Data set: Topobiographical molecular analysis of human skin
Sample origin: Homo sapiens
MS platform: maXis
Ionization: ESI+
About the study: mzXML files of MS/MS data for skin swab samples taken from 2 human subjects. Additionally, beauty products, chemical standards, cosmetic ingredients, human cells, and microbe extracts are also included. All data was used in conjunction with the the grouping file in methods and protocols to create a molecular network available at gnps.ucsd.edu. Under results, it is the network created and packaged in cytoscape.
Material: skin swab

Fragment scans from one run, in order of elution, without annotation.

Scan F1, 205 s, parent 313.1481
97.062 8
103.072 7
105.032 39
106.036 8
149.058 100
150.062 17
159.117 8
167.048 7
173.092 7
177.089 46
178.071 7
205.071 8
207.094 9
226.112 7
229.024 7
230.211 7
231.032 7
311.253 11

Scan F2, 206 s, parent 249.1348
116.052 58
130.022 55
150.085 50
153.062 58
153.126 50
156.975 53
163.016 53
168.057 68
188.070 53
194.120 53
205.099 55
208.128 50
209.151 68
212.085 55
229.997 53
230.066 60
230.117 100
240.110 66

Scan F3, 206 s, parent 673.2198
105.031 11
111.040 6
137.026 6
137.058 6
149.059 7
151.036 11
153.051 7
163.075 15
181.048 100
182.048 11
199.057 14
313.092 18
331.154 8
343.098 18
343.153 17
344.103 7
393.222 7
421.166 13

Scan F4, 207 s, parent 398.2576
103.075 99
104.077 19
129.090 56
133.086 50
147.101 100
148.107 23
173.115 31
191.126 20
210.109 13
235.147 23
259.083 21
261.164 16
279.180 13
286.101 13
289.115 14
364.194 13
381.246 51
382.258 18

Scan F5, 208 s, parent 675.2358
105.033 16
137.059 14
151.037 86
152.042 25
163.074 29
169.046 17
177.093 24
229.126 19
295.082 32
313.091 64
314.096 20
315.098 13
337.103 71
338.108 19
343.152 22
351.215 15
365.134 100
653.169 14

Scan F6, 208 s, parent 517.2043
109.065 46
144.072 50
149.058 74
150.061 46
150.093 46
194.101 54
213.085 46
243.024 54
253.072 74
279.073 48
321.112 100
330.757 52
331.110 48
340.126 50
353.185 48
355.172 50
374.238 48
461.219 52

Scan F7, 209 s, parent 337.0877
137.009 17
154.910 14
155.100 15
179.041 17
189.093 16
191.107 16
195.097 17
207.105 14
215.098 15
220.096 15
226.112 16
240.036 15
251.099 16
255.135 15
256.107 19
256.232 15
315.109 18
335.181 100

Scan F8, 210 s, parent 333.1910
105.032 31
147.077 6
149.058 100
150.061 5
315.195 11
331.141 5

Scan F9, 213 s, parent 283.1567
99.043 12
105.034 7
107.048 100
108.053 26
116.059 7
133.062 19
147.080 17
161.092 8
189.126 41
210.099 8
215.130 8
221.097 9
222.109 14
223.212 9
234.183 8
240.094 8
259.088 7
281.141 7

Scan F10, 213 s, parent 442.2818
103.074 100
106.059 16
123.043 29
127.073 21
129.088 38
133.084 25
143.101 29
147.100 84
163.079 17
173.115 72
177.112 63
178.113 17
187.137 17
191.127 38
317.105 17
407.207 18
425.270 40
439.917 17

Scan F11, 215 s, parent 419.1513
115.053 14
145.063 20
155.060 11
167.069 25
173.058 29
190.061 18
205.084 100
206.086 19
217.084 40
223.094 11
235.094 27
247.095 12
265.103 29
323.129 12
330.110 13
383.148 22
384.144 12
401.154 16

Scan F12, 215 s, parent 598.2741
95.046 13
98.983 12
101.106 14
126.056 14
177.087 18
184.072 100
185.076 17
237.119 14
307.156 13
339.107 16
365.130 22
388.733 16
436.978 15
441.934 13
469.286 14
483.296 14
548.172 15
595.348 17

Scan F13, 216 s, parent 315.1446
105.031 32
107.049 44
107.070 6
111.068 7
133.063 36
134.068 7
147.114 7
149.057 100
150.062 7
177.089 49
178.092 13
191.104 19
201.102 7
228.095 8
237.083 11
274.103 6
277.119 6
296.073 6

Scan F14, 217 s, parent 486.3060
103.074 77
117.090 16
129.090 67
130.093 16
147.100 100
173.116 53
174.120 14
177.111 19
191.125 34
209.111 13
221.136 24
249.139 25
261.107 12
283.170 14
305.192 23
323.202 17
469.295 46
470.299 11

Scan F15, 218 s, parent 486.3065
103.074 42
114.101 11
119.090 11
129.090 14
130.093 11
133.084 23
135.092 10
147.099 100
173.115 57
217.143 17
221.141 19
235.154 24
247.116 11
291.113 12
294.181 11
302.139 11
469.299 47
470.304 12

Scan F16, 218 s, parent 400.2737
91.054 27
102.066 28
103.074 39
131.107 71
133.082 37
147.102 100
148.010 26
163.071 62
175.132 38
177.111 37
219.168 49
241.051 28
247.124 31
252.095 28
297.186 59
298.075 27
341.212 38
383.258 93

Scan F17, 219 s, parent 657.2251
125.060 9
163.074 15
181.047 100
182.053 21
199.061 26
291.161 9
297.157 12
298.142 14
298.799 10
322.151 11
324.714 10
343.105 26
344.100 18
356.214 10
397.242 10
491.239 10
651.474 10
655.237 10

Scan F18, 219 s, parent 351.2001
105.032 20
105.064 21
115.062 20
116.065 21
125.095 24
140.141 21
151.094 21
161.019 21
184.098 27
227.142 22
271.119 26
275.049 24
291.107 23
311.145 22
313.225 22
333.194 40
349.155 53
349.196 100

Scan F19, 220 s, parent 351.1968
99.077 13
109.100 13
110.110 15
149.127 13
151.095 20
153.091 16
179.051 16
191.107 14
195.100 14
224.069 13
258.119 16
272.096 14
277.150 14
278.907 16
305.048 14
332.131 18
349.161 47
349.196 100

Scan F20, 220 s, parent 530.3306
91.052 44
133.086 77
137.100 43
161.115 66
173.116 67
203.128 41
217.103 75
341.223 43
351.221 43
361.207 54
365.135 100
396.236 48
402.669 51
414.197 43
513.320 72
514.326 69
515.318 46
527.297 44

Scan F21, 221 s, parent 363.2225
97.063 18
105.033 26
106.036 42
139.074 16
152.065 19
155.106 33
157.105 20
163.074 100
164.077 79
171.080 18
195.098 22
243.096 32
270.142 17
276.204 17
277.128 17
295.154 18
327.223 21
345.219 18

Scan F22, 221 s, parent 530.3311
103.074 53
117.086 19
119.090 23
129.091 50
133.083 40
147.100 100
161.118 36
173.115 63
175.092 19
191.127 41
217.139 42
221.134 24
233.071 22
261.180 20
361.199 20
365.137 22
513.325 70
514.325 58

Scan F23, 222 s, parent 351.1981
105.034 51
119.088 39
131.082 29
137.056 32
207.103 31
209.128 33
211.064 37
218.077 29
237.143 29
263.092 33
267.156 32
272.092 35
277.123 43
297.165 32
326.206 29
332.157 31
333.696 35
349.195 100

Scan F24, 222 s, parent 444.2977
103.075 59
131.106 87
133.081 48
147.099 97
167.072 43
175.131 92
176.133 54
177.109 49
191.124 37
206.134 42
211.126 49
219.159 57
256.152 39
259.116 38
391.247 39
427.283 100
428.296 39
429.199 47

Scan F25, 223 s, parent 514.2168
111.042 13
149.074 11
155.068 15
175.047 11
177.089 12
215.128 13
217.106 26
219.073 30
233.077 19
239.088 14
281.113 55
282.121 24
321.111 11
323.167 28
391.139 29
419.221 11
497.210 100
498.210 22

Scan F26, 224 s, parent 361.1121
105.032 30
106.035 5
163.074 100
164.076 13
329.098 6
359.201 26

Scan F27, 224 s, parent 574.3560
103.073 45
117.089 22
129.088 38
133.083 19
147.100 41
161.114 19
163.077 17
173.115 38
221.132 20
235.149 21
299.109 64
300.114 18
337.104 57
365.134 100
367.228 17
509.571 16
557.349 59
558.343 25

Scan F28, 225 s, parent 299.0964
103.075 18
105.032 64
155.108 17
163.145 17
172.131 31
177.088 100
178.093 29
211.052 29
220.989 21
221.070 19
237.093 25
251.200 17
257.246 50
258.249 20
261.185 20
271.074 20
279.137 37
297.147 22

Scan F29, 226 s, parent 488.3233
131.102 99
133.081 36
143.072 37
147.098 100
172.055 34
181.044 37
191.017 34
205.065 40
212.161 40
231.041 40
234.028 34
257.152 36
261.108 58
271.096 37
368.662 39
453.276 57
471.310 46
486.263 43

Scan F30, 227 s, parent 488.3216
99.041 41
103.074 49
131.107 25
133.086 36
147.095 100
155.085 28
175.132 45
176.137 39
236.082 27
276.141 31
285.006 34
307.170 29
339.210 28
341.164 27
413.133 28
429.284 29
471.317 58
486.794 34

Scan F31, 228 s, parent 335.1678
105.031 28
106.038 31
110.060 30
133.089 37
149.058 100
150.061 100
179.108 34
189.122 35
194.089 42
203.908 37
204.044 37
211.106 44
250.063 37
265.142 31
277.139 30
297.165 32
307.177 30
333.167 42

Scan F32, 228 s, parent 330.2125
99.081 6
105.033 38
105.068 6
109.096 7
137.053 7
141.013 6
144.044 11
149.059 100
150.064 9
179.099 10
189.125 8
209.116 35
260.170 6
275.164 6
275.203 6
295.189 18
298.211 6
315.247 6

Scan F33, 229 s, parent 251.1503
107.085 36
108.077 36
152.072 39
157.060 36
170.125 34
173.068 38
184.077 36
187.034 34
194.947 41
197.017 36
200.085 39
203.063 34
209.110 41
210.069 36
212.036 39
230.039 48
234.165 41
249.144 100

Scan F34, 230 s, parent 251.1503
97.096 27
105.029 28
119.087 26
143.081 34
150.983 25
197.100 18
209.062 25
212.059 22
222.104 18
232.079 23
233.152 22
234.145 23
243.018 25
249.104 22
249.145 100

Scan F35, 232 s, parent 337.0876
127.069 17
130.062 23
153.086 18
210.060 17
241.115 17
245.117 17
271.165 16
277.177 25
279.046 16
288.179 19
297.112 21
302.055 17
302.194 20
303.157 18
321.177 24
334.208 17
335.183 74
335.220 100

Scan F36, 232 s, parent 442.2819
93.070 42
103.073 100
135.080 51
147.099 91
177.108 46
192.004 46
205.005 42
211.142 44
224.107 42
247.157 47
248.146 53
281.142 44
295.987 44
303.228 42
379.118 44
380.098 44
425.205 65
440.284 72

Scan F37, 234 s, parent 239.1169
95.083 5
105.032 41
106.035 5
163.074 100
164.076 11
165.078 5
217.071 4

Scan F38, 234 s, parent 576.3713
103.070 10
109.026 6
129.069 7
154.074 7
186.121 6
191.132 11
195.119 6
207.146 7
261.106 31
289.186 7
337.102 100
338.103 19
358.149 6
365.134 48
366.138 15
402.709 7
557.328 8
574.313 6

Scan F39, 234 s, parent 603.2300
136.099 6
153.072 7
177.104 7
191.069 7
225.079 7
261.107 36
310.216 7
365.134 100
365.235 7
366.134 35
367.138 8
378.716 6
384.218 6
395.200 6
444.927 6
445.149 7
481.780 7
534.300 7

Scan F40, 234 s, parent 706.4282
163.074 4
287.141 4
297.186 4
301.096 5
365.134 100
366.139 24
367.137 5
395.741 4
427.977 5
671.089 4

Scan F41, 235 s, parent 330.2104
91.050 5
97.051 5
105.031 17
149.058 100
150.062 7
169.103 4
209.115 5
289.075 4
295.191 16

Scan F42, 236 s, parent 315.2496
100.075 6
105.033 24
149.059 79
150.062 10
177.089 55
178.093 7
199.110 4
212.200 100
213.203 12
313.158 4

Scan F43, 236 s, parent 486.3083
103.072 100
108.050 29
135.092 29
142.120 33
143.022 30
147.099 84
171.032 30
191.134 34
209.132 48
223.106 35
223.141 34
268.084 44
279.083 29
289.139 29
354.206 34
369.247 29
394.256 29
484.310 32

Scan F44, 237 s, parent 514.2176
101.059 7
111.044 9
147.053 7
155.069 16
173.078 9
175.050 9
217.103 21
219.076 41
220.080 7
281.112 40
282.117 12
305.170 7
323.169 31
391.147 9
436.180 9
497.212 100
498.215 28
499.218 12

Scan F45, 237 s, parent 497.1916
111.043 6
217.106 11
218.113 8
219.075 9
261.108 100
262.110 9
281.112 13
323.170 5
391.145 9

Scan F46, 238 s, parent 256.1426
105.032 27
163.074 100
164.078 15
239.127 4

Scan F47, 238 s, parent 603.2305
261.107 16
365.134 100
366.139 16
367.139 10
369.228 5

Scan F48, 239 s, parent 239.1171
105.033 51
106.036 6
163.074 100
164.078 14

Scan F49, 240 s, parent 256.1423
105.032 19
163.075 100
164.078 11

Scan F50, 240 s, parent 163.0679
99.892 4
105.032 100
106.035 8
117.035 6
128.057 11
138.145 4

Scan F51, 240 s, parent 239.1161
78.103 5
91.050 4
105.032 68
105.066 4
106.037 11
106.071 6
140.044 5
145.093 5
161.127 5
163.073 100
164.077 29
171.099 4
186.051 4
189.103 4
192.117 5
201.183 5
209.067 5
237.081 4

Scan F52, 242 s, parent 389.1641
111.041 38
136.082 41
140.089 41
155.067 100
217.107 53
227.120 45
231.117 55
233.162 41
237.085 41
249.168 40
251.037 36
316.675 43
345.156 41
346.147 40
351.211 38
353.226 40
365.208 41
386.289 41

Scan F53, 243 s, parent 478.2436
105.032 44
106.036 12
117.089 28
135.101 5
163.046 5
163.073 99
164.077 11
197.012 5
239.127 100
240.130 20
244.066 7
261.108 5
301.106 5
345.197 5
352.165 5
401.218 6
433.203 5
441.211 6

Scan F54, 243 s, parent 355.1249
145.013 5
155.065 6
156.070 5
211.065 5
236.079 100
237.080 11
258.099 6
261.131 4
273.059 6
274.069 5
353.192 4

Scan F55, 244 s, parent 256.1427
105.032 15
117.090 9
163.074 100
164.076 11
239.126 8

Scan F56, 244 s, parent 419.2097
97.100 10
157.086 10
171.101 17
213.112 42
214.114 9
217.142 16
227.126 59
231.120 21
245.137 51
246.140 17
258.104 7
261.110 14
369.225 9
383.205 32
387.237 26
401.214 100
402.217 16
403.222 11

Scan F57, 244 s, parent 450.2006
97.061 5
111.046 8
127.072 6
155.069 15
173.080 5
195.109 4
227.126 9
243.130 5
389.177 10
407.984 4
413.215 8
414.214 6
433.204 100
434.209 21
435.206 9

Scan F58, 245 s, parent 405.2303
109.062 8
125.094 15
163.073 9
171.096 13
189.111 23
217.142 58
218.145 8
227.125 38
228.130 16
245.137 89
246.144 9
309.103 10
365.127 10
369.226 39
370.228 8
371.206 9
387.237 100
388.240 37

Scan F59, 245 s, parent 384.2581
91.054 64
104.058 67
105.068 56
109.069 62
166.101 59
208.082 72
223.102 59
223.167 100
277.103 62
325.199 85
331.133 59
333.200 80
341.109 59
349.109 59
367.261 74
369.222 59
373.050 67
381.181 62

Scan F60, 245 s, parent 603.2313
133.102 4
139.074 4
143.100 5
232.146 4
261.109 37
262.114 15
335.223 7
337.110 5
365.134 100
366.138 20
367.148 4
384.160 5
403.759 5
421.752 5
444.160 5
454.262 4
567.341 5
601.345 4

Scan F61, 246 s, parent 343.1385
103.052 5
105.032 39
106.041 6
112.995 5
141.091 5
163.074 100
164.077 14
170.081 5
171.105 5
227.165 6
230.984 5
233.137 5
243.148 5
246.099 5
263.152 5
291.193 10
310.093 5
341.148 5

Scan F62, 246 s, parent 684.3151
111.043 53
155.069 59
156.072 28
173.080 65
217.106 45
235.116 43
261.128 33
345.146 24
353.224 100
365.137 35
433.204 93
434.215 30
451.221 45
539.264 45
561.254 30
649.305 79
667.311 30
668.313 39

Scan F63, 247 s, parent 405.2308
125.096 5
171.099 8
189.110 6
217.141 12
227.125 20
245.135 27
246.139 5
369.226 21
370.225 8
387.236 100
388.239 12
389.240 5

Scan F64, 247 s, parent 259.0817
103.072 13
106.038 12
106.087 19
122.072 12
123.076 15
124.986 16
141.091 15
148.112 12
155.108 13
163.075 21
165.127 19
171.107 15
199.167 100
200.174 14
220.172 15
225.147 15
226.100 14
257.245 29

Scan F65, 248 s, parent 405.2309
93.068 7
125.094 8
143.105 7
171.099 12
189.112 7
217.141 29
218.146 9
227.126 17
245.137 30
285.169 8
365.128 6
369.229 27
370.223 6
387.236 100
388.241 22
403.169 8
403.206 5
405.228 5

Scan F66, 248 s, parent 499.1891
131.086 24
133.115 30
167.072 23
187.023 22
197.123 24
209.151 23
228.074 22
259.089 40
261.106 100
262.109 36
311.138 26
337.104 33
425.263 23
425.299 22
445.300 23
479.318 26
496.240 34
497.272 40

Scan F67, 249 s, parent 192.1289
91.053 9
92.059 4
105.032 30
119.048 100
120.052 11
167.980 6

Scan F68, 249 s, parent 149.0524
105.032 100
106.036 18
107.044 7
129.033 8
132.004 7
146.996 9

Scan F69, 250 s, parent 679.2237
107.087 5
152.109 5
154.080 5
157.093 5
227.143 5
237.156 5
249.124 5
292.829 4
304.053 4
337.102 40
338.109 7
365.134 100
366.137 19
369.893 5
444.110 5
508.131 5
534.825 5
540.684 5

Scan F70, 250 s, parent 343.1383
105.032 44
106.037 16
124.114 4
153.074 5
161.135 6
163.074 100
164.078 11
234.165 5
256.139 5
261.185 5
267.160 5
276.082 6
281.186 5
281.216 5
291.196 5
299.098 5
309.195 7
312.085 5

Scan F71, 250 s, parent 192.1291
95.083 15
98.974 15
105.032 55
105.066 13
107.955 13
111.076 13
119.048 100
120.051 22
123.040 13
131.001 13
133.060 16
134.058 15
136.110 16
151.069 16
159.085 16
162.096 14
167.981 14
174.072 15

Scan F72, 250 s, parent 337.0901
109.063 57
113.963 76
135.075 100
149.060 57
153.094 59
159.115 59
161.077 59
179.001 65
205.114 62
211.134 54
224.125 68
234.101 78
235.100 62
257.982 54
280.143 59
301.196 59
335.167 100
335.219 65

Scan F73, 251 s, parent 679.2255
110.104 5
120.086 5
133.102 5
165.088 6
167.087 6
197.096 5
224.128 6
283.163 5
331.191 5
337.103 43
338.107 11
365.134 100
366.138 12
367.136 7
421.167 6
458.776 5
544.338 5
643.367 5

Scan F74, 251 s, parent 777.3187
145.103 65
159.082 49
177.088 76
305.177 58
357.132 64
417.156 100
437.174 87
438.273 62
458.759 56
475.283 49
479.270 51
535.321 49
550.837 49
567.086 60
600.347 55
689.288 51
720.926 62
727.384 53
